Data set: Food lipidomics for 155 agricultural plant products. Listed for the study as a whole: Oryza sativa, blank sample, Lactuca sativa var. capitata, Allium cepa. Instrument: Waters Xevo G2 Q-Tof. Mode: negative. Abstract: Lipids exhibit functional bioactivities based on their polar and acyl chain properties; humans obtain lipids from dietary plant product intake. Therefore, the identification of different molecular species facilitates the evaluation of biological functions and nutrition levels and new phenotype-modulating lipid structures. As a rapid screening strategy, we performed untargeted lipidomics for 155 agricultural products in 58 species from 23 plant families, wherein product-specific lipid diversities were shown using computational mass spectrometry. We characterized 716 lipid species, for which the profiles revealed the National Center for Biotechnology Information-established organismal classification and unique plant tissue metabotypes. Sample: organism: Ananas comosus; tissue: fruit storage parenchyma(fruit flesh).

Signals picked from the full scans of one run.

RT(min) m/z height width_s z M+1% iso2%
8.30 195.811 3.8e2 4 - - -
8.30 673.476 6.4e2 8 - - -
8.30 699.492 5.0e2 4 - - -
8.31 106.038 5.9e2 2 - - -
8.31 139.007 2.0e2 2 - - -
8.32 671.463 6.3e2 5 - - -
8.32 182.838 3.1e2 1 - - -
8.32 221.843 3.9e2 2 - - -
8.32 257.818 3.3e2 3 - - -
8.32 144.880 3.1e2 2 - - -
8.32 123.055 2.8e2 2 - - -
8.33 191.021 2.8e2 2 - - -
8.34 695.469 4.3e2 1 - - -
8.34 219.844 5.1e2 2 - - -
8.35 669.451 6.6e2 7 - - -
8.35 670.465 5.2e2 1 - - -
8.35 142.883 5.6e2 2 - - -
8.35 700.508 2.9e2 2 - - -
8.35 698.491 2.0e2 2 - - -
8.35 150.071 2.0e2 1 - - -
8.36 123.056 3.3e2 1 - - -
8.37 320.718 6.6e2 2 - - -
8.37 162.838 3.0e2 3 - - -
8.37 159.976 5.2e2 2 - - -
8.37 146.965 4.4e2 4 - - -
8.37 758.456 3.5e2 2 - - -
8.37 221.845 3.0e2 1 - - -
8.37 144.024 2.5e2 2 - - -
8.37 136.055 2.5e2 6 - - -
8.37 139.005 2.3e2 2 - - -
8.38 674.490 3.8e2 1 - - -
8.38 695.480 5.7e2 2 - - -
8.38 672.466 2.6e2 4 - - -
8.39 146.969 3.7e2 3 - - -
8.39 286.756 2.4e2 2 - - -
8.39 121.043 2.5e2 2 - - -
8.40 101.935 3.9e2 1 - - -
8.40 669.441 5.8e2 2 - - -
8.40 136.893 2.7e2 2 - - -
8.40 288.753 2.0e2 3 - - -
8.40 123.059 2.2e2 3 - - -
8.41 115.005 2.9e2 4 - - -
8.41 134.895 2.8e2 2 - - -
8.41 101.937 2.0e2 2 - - -
8.42 699.492 6.2e2 3 - - -
8.42 221.840 2.6e2 3 - - -
8.43 197.810 6.8e2 1 - - -
8.43 106.041 4.0e2 1 - - -
8.43 182.840 3.2e2 4 - - -
8.43 239.130 2.4e2 2 - - -
8.43 195.812 4.5e2 3 - - -
8.43 158.895 2.5e2 2 - - -
8.44 261.889 2.3e2 2 - - -
8.44 784.469 1.9e2 2 - - -
8.45 695.473 4.0e2 1 - - -
8.46 101.934 2.6e2 2 - - -
8.46 693.454 2.3e2 2 - - -
8.46 127.052 2.0e2 6 - - -
8.47 197.806 5.2e2 3 - - -
8.47 144.884 4.6e2 1 - - -
8.47 318.723 3.7e2 2 - - -
8.47 199.803 2.4e2 3 - - -
8.48 144.923 3.7e2 2 - - -
8.48 221.845 3.2e2 2 - - -
8.48 144.058 1.8e2 2 - - -
8.48 671.472 4.2e2 2 - - -
8.48 150.068 2.5e2 4 - - -
8.48 121.041 2.0e2 5 - - -
8.50 697.477 4.8e2 1 - - -
8.50 102.935 5.1e2 1 - - -
8.50 146.881 3.1e2 1 - - -
8.51 146.968 4.6e2 2 - - -
8.51 148.052 3.3e2 2 - - -
8.51 669.455 4.5e2 6 - - -
8.51 144.880 6.4e2 3 - - -
8.51 299.205 6.3e2 3 - - -
8.51 133.017 5.0e2 2 - - -
8.51 182.835 5.0e2 1 - - -
8.52 320.720 6.5e2 7 - - -
8.52 671.459 5.1e2 2 - - -
8.52 115.002 3.1e2 2 - - -
8.52 698.488 2.9e2 2 - - -
8.53 195.812 6.9e2 5 - - -
8.53 324.712 5.1e2 2 - - -
8.53 134.037 2.9e2 2 - - -
8.53 133.013 6.8e2 5 - - -
8.53 695.464 6.5e2 3 - - -
8.53 199.803 2.1e2 2 - - -
8.54 142.885 4.8e2 2 - - -
8.54 697.475 3.8e2 4 - - -
8.54 124.053 3.0e2 2 - - -
8.55 187.944 2.8e2 2 - - -
8.55 699.492 5.8e2 4 - - -
8.55 115.006 2.5e2 2 - - -
8.55 107.025 2.1e2 3 - - -
8.56 671.469 6.7e2 4 - - -
8.56 159.978 3.9e2 2 - - -
8.56 696.471 3.3e2 4 - - -
8.56 257.825 1.9e2 3 - - -
8.57 134.893 3.0e2 3 - - -
8.57 101.929 2.4e2 2 - - -
8.57 219.846 5.9e2 10 - - -
8.57 121.042 2.6e2 1 - - -
8.57 255.824 2.2e2 2 - - -
8.58 123.058 2.4e2 2 - - -
8.58 136.049 3.0e2 1 - - -
8.58 700.506 3.0e2 1 - - -
8.58 162.839 2.6e2 2 - - -
8.59 221.841 4.7e2 2 - - -
8.59 101.934 3.3e2 3 - - -
8.59 121.036 3.2e2 2 - - -
8.60 142.883 5.5e2 2 - - -
8.60 199.806 3.5e2 1 - - -
8.60 697.483 3.2e2 2 - - -
8.60 299.201 6.6e2 13 - - -
8.60 133.016 5.0e2 3 - - -
8.60 146.881 1.8e2 1 - - -
8.61 695.463 6.2e2 7 - - -
8.61 322.712 5.2e2 5 - - -
8.61 159.976 2.8e2 2 - - -
8.61 115.003 2.7e2 4 - - -
8.62 144.882 4.7e2 6 - - -
8.62 124.050 2.5e2 2 - - -
8.63 700.495 3.0e2 3 - - -
8.63 672.466 2.3e2 1 - - -
8.63 670.454 1.9e2 4 - - -
8.63 201.957 4.1e2 2 - - -
8.63 121.044 3.8e2 3 - - -
8.63 156.896 2.2e2 2 - - -
8.64 189.861 2.6e2 2 - - -
8.64 101.935 2.0e2 3 - - -
8.64 322.717 4.0e2 4 - - -
8.65 106.042 2.9e2 2 - - -
8.65 160.895 2.0e2 2 - - -
8.66 148.052 3.0e2 3 - - -
8.66 221.903 3.0e2 2 - - -
8.66 157.935 1.9e2 3 - - -
8.66 219.844 4.1e2 4 - - -
8.67 142.883 6.7e2 1 - - -
8.67 669.450 4.6e2 10 - - -
8.67 146.964 3.2e2 3 - - -
8.67 318.718 3.0e2 2 - - -
8.67 670.444 2.5e2 3 - - -
8.67 430.628 2.2e2 2 - - -
8.68 195.808 5.0e2 2 - - -
8.68 144.883 4.7e2 4 - - -
8.68 106.037 3.2e2 2 - - -
8.69 146.967 4.2e2 5 - - -
8.70 324.718 2.9e2 4 - - -
8.71 182.836 2.5e2 4 - - -
8.71 142.887 2.1e2 2 - - -
8.71 123.061 4.5e2 2 - - -
8.71 136.053 4.1e2 1 - - -
8.72 162.840 2.3e2 3 - - -
8.72 139.005 3.3e2 2 - - -
8.73 133.013 6.0e2 2 - - -
8.73 674.483 3.3e2 3 - - -
8.73 263.888 2.0e2 2 - - -
8.73 697.473 3.8e2 2 - - -
8.73 146.882 1.9e2 2 - - -
8.74 319.226 2.4e2 2 - - -
8.74 673.474 4.6e2 2 - - -
8.75 144.883 4.9e2 2 - - -
8.75 195.812 4.7e2 5 - - -
8.75 696.476 2.0e2 2 - - -
8.76 182.837 2.6e2 1 - - -
8.76 134.894 2.0e2 4 - - -
8.76 134.034 1.9e2 4 - - -
8.76 401.927 1.9e2 2 - - -
8.76 119.947 2.3e2 3 - - -
8.77 669.458 4.7e2 3 - - -
8.78 697.481 5.3e2 2 - - -
8.78 695.466 3.7e2 3 - - -
8.78 197.809 5.0e2 3 - - -
8.79 123.058 4.0e2 4 - - -
8.79 288.756 3.0e2 4 - - -
8.79 142.882 5.4e2 4 - - -
8.80 320.718 6.1e2 3 - - -
8.80 197.806 3.9e2 2 - - -
8.80 318.714 2.8e2 2 - - -
8.80 696.462 2.0e2 3 - - -
8.80 130.041 3.3e2 2 - - -
8.81 344.181 2.1e2 2 - - -
8.81 759.470 4.6e2 1 - - -
8.81 137.036 3.1e2 2 - - -
8.81 159.981 4.2e2 2 - - -
8.81 669.452 4.1e2 3 - - -
8.81 180.863 3.4e2 2 - - -
8.81 221.841 2.3e2 2 - - -
8.82 671.463 4.7e2 3 - - -
8.82 324.716 3.1e2 4 - - -
8.83 130.042 3.2e2 1 - - -
8.83 698.487 2.8e2 1 - - -
8.84 430.637 3.0e2 2 - - -
8.84 124.051 2.8e2 3 - - -
8.84 669.459 5.3e2 3 - - -
8.84 187.943 2.9e2 2 - - -
8.84 199.807 3.1e2 4 - - -
8.85 197.807 6.1e2 3 - - -
8.85 324.710 2.6e2 4 - - -
8.85 101.936 2.3e2 1 - - -
8.86 146.967 4.9e2 4 - - -
8.86 115.004 2.3e2 4 - - -
8.86 320.713 4.1e2 2 - - -
8.86 221.840 3.1e2 2 - - -
8.86 221.903 3.0e2 1 - - -
8.86 148.051 2.4e2 2 - - -
8.86 106.041 2.0e2 2 - - -
8.87 195.812 6.1e2 1 - - -
8.87 699.506 5.0e2 3 - - -
8.87 123.056 2.3e2 3 - - -
8.87 101.933 2.4e2 2 - - -
8.87 671.463 5.0e2 5 - - -
8.87 159.975 2.5e2 2 - - -
8.87 119.948 2.0e2 2 - - -
8.89 160.890 2.0e2 3 - - -
8.89 107.027 2.0e2 5 - - -
8.89 697.483 3.1e2 3 - - -
8.89 159.978 2.5e2 2 - - -
8.90 144.884 5.9e2 7 - - -
8.90 322.715 5.4e2 10 - - -
8.90 672.485 4.1e2 2 - - -
8.90 116.928 2.5e2 2 - - -
8.91 180.862 2.7e2 3 - - -
8.92 134.036 4.0e2 3 - - -
8.92 201.960 2.0e2 3 - - -
8.92 672.454 3.1e2 3 - - -
8.93 115.002 5.4e2 2 - - -
8.93 674.480 2.7e2 4 - - -
8.93 671.474 6.3e2 2 - - -
8.93 197.811 6.3e2 5 - - -
8.93 142.885 4.0e2 2 - - -
8.93 199.808 2.0e2 4 - - -
8.94 324.709 2.7e2 2 - - -
8.94 130.041 1.9e2 5 - - -
8.94 699.507 6.5e2 3 - - -
8.94 695.445 5.1e2 1 - - -
8.95 672.473 2.0e2 1 - - -
8.95 133.015 5.5e2 2 - - -
8.95 122.034 2.7e2 1 - - -
8.96 197.805 5.9e2 3 - - -
8.96 695.485 2.9e2 2 - - -
8.96 146.038 2.4e2 2 - - -
8.97 127.054 2.7e2 2 - - -
8.97 674.491 2.5e2 4 - - -
8.97 101.934 3.2e2 2 - - -
8.97 112.987 2.2e2 2 - - -
8.98 318.714 3.3e2 5 - - -
8.98 699.492 4.7e2 2 - - -
8.98 142.882 3.8e2 7 - - -
8.99 319.227 3.1e2 1 - - -
8.99 138.025 2.0e2 2 - - -
8.99 221.842 2.3e2 3 - - -
8.99 148.051 2.0e2 2 - - -
9.00 322.719 3.2e2 2 - - -
9.00 700.487 2.7e2 1 - - -
9.00 300.204 2.2e2 3 - - -
9.01 699.500 6.7e2 5 - - -
9.01 197.808 5.8e2 5 - - -
9.01 219.844 5.6e2 2 - - -
9.01 673.475 4.0e2 4 - - -
9.01 146.965 4.0e2 3 - - -
9.02 299.201 6.8e2 2 - - -
9.02 257.820 2.9e2 2 - - -
9.02 669.448 3.7e2 4 - - -
9.02 318.715 2.5e2 1 - - -
9.03 144.880 5.5e2 1 - - -
9.03 181.936 3.9e2 2 - - -
9.03 191.023 3.6e2 2 - - -
9.04 671.456 6.3e2 3 - - -
9.04 148.051 2.7e2 2 - - -
9.05 322.714 5.3e2 2 - - -
9.05 199.806 2.9e2 5 - - -
9.05 324.701 2.3e2 3 - - -
9.06 485.285 2.7e2 2 - - -
9.07 697.490 3.0e2 2 - - -
9.07 243.956 2.4e2 3 - - -
9.07 322.717 6.8e2 3 - - -
9.07 701.504 1.9e2 2 - - -
9.08 121.042 2.3e2 3 - - -
9.08 134.037 2.6e2 2 - - -
9.09 142.882 4.1e2 2 - - -
9.09 221.844 3.6e2 1 - - -
9.09 195.813 5.5e2 4 - - -
9.09 146.880 2.0e2 2 - - -
9.10 144.927 2.4e2 2 - - -
9.10 137.035 1.9e2 4 - - -
9.10 699.495 6.4e2 3 - - -
9.10 697.486 3.1e2 4 - - -
9.10 180.861 3.0e2 2 - - -
9.11 134.032 2.1e2 3 - - -
9.11 669.451 6.2e2 2 - - -
9.11 144.883 5.2e2 3 - - -
9.12 160.890 3.4e2 3 - - -
9.12 195.810 2.9e2 1 - - -
9.12 698.490 2.7e2 2 - - -
9.12 116.928 2.3e2 2 - - -
9.12 134.897 1.9e2 2 - - -
9.12 115.921 2.0e2 2 - - -
9.12 138.022 2.0e2 1 - - -
9.13 195.815 4.8e2 4 - - -
9.13 672.465 2.4e2 2 - - -
9.14 697.472 4.4e2 3 - - -
9.14 101.935 3.3e2 1 - - -
9.14 182.858 4.3e2 2 - - -
9.14 255.826 3.0e2 3 - - -
9.14 130.039 2.0e2 2 - - -
9.15 144.878 3.1e2 3 - - -
9.15 148.055 2.6e2 3 - - -
9.15 159.977 3.3e2 3 - - -
9.15 199.803 2.8e2 2 - - -
9.15 243.948 2.6e2 3 - - -
9.15 485.282 1.9e2 2 - - -
9.16 318.721 1.9e2 2 - - -
9.16 673.488 6.0e2 2 1 55 -
9.17 320.719 4.4e2 3 - - -
9.17 671.475 4.0e2 2 - - -
9.17 101.933 3.7e2 2 - - -
9.17 107.023 2.8e2 2 - - -
9.17 123.060 2.7e2 2 - - -
9.17 121.041 2.7e2 3 - - -
9.17 240.872 2.1e2 2 - - -
9.17 297.869 2.0e2 3 - - -
9.18 221.841 3.5e2 6 - - -
9.18 669.468 4.3e2 4 - - -
9.18 115.001 4.2e2 2 - - -
9.19 131.038 2.0e2 2 - - -
9.19 110.034 2.8e2 2 - - -
9.20 695.465 3.7e2 2 - - -
9.20 219.847 5.2e2 2 - - -
9.20 199.806 4.4e2 2 - - -
9.20 134.896 5.2e2 2 - - -
9.20 134.036 2.1e2 5 - - -
9.21 123.056 3.1e2 1 - - -
9.21 195.808 4.3e2 2 - - -
9.22 700.489 2.8e2 2 - - -
9.23 219.850 3.5e2 1 - - -
9.23 257.820 2.6e2 3 - - -
9.23 671.467 6.3e2 5 - - -
9.23 102.937 2.4e2 2 - - -
9.23 146.966 3.8e2 6 - - -
9.24 320.717 5.8e2 8 - - -
9.24 669.448 5.6e2 3 - - -
9.25 144.881 6.3e2 2 - - -
9.25 197.808 5.6e2 6 - - -
9.25 106.044 2.0e2 4 - - -
9.26 318.719 2.6e2 2 - - -
9.26 123.054 2.7e2 3 - - -
9.26 672.466 2.2e2 3 - - -
9.27 221.845 2.5e2 2 - - -
9.27 191.022 2.2e2 1 - - -
9.28 255.823 2.2e2 4 - - -
9.28 756.448 2.0e2 3 - - -
9.28 142.884 5.2e2 1 - - -
9.28 159.977 3.6e2 1 - - -
9.28 199.805 2.6e2 3 - - -
9.29 182.837 2.7e2 2 - - -
9.30 695.473 3.4e2 2 - - -
9.30 219.846 3.4e2 2 - - -
9.31 695.454 5.6e2 2 - - -
9.31 673.476 3.9e2 2 - - -
9.31 134.898 2.2e2 2 - - -
9.31 109.036 6.0e2 2 - - -
9.32 221.844 4.0e2 2 - - -
9.32 138.018 2.1e2 2 - - -
9.32 201.958 2.0e2 2 - - -
9.33 669.455 6.5e2 3 - - -
9.33 195.810 6.3e2 5 - - -
9.33 673.483 5.5e2 7 - - -
9.33 179.859 2.4e2 2 - - -
9.34 123.055 6.6e2 1 - - -
9.34 144.881 5.7e2 1 - - -
9.35 671.469 4.3e2 2 - - -
9.35 106.039 3.9e2 1 - - -
9.35 159.980 3.0e2 2 - - -
9.35 115.005 4.4e2 2 - - -
9.36 159.972 3.0e2 2 - - -
9.36 699.500 6.6e2 6 1 38 19
9.37 101.934 3.0e2 1 - - -
9.37 697.494 2.8e2 2 - - -
9.37 344.189 1.9e2 2 - - -
9.37 146.961 5.0e2 2 - - -
9.37 133.041 2.6e2 2 - - -
9.37 159.977 2.4e2 2 - - -
9.38 221.846 4.4e2 2 - - -
9.38 124.054 1.9e2 3 - - -
9.38 669.458 5.1e2 2 - - -
9.39 106.041 2.9e2 2 - - -
9.39 195.812 4.3e2 2 - - -
9.39 300.204 2.0e2 3 - - -
9.40 219.845 5.3e2 2 - - -
9.40 136.049 4.0e2 1 - - -
9.40 695.469 3.1e2 6 - - -
9.40 121.038 2.6e2 3 - - -
9.41 101.936 4.1e2 3 - - -
9.41 187.940 2.8e2 4 - - -
9.41 182.840 2.0e2 2 - - -
9.41 697.471 2.7e2 3 - - -
9.41 758.464 2.2e2 3 - - -
9.42 674.488 2.5e2 5 - - -
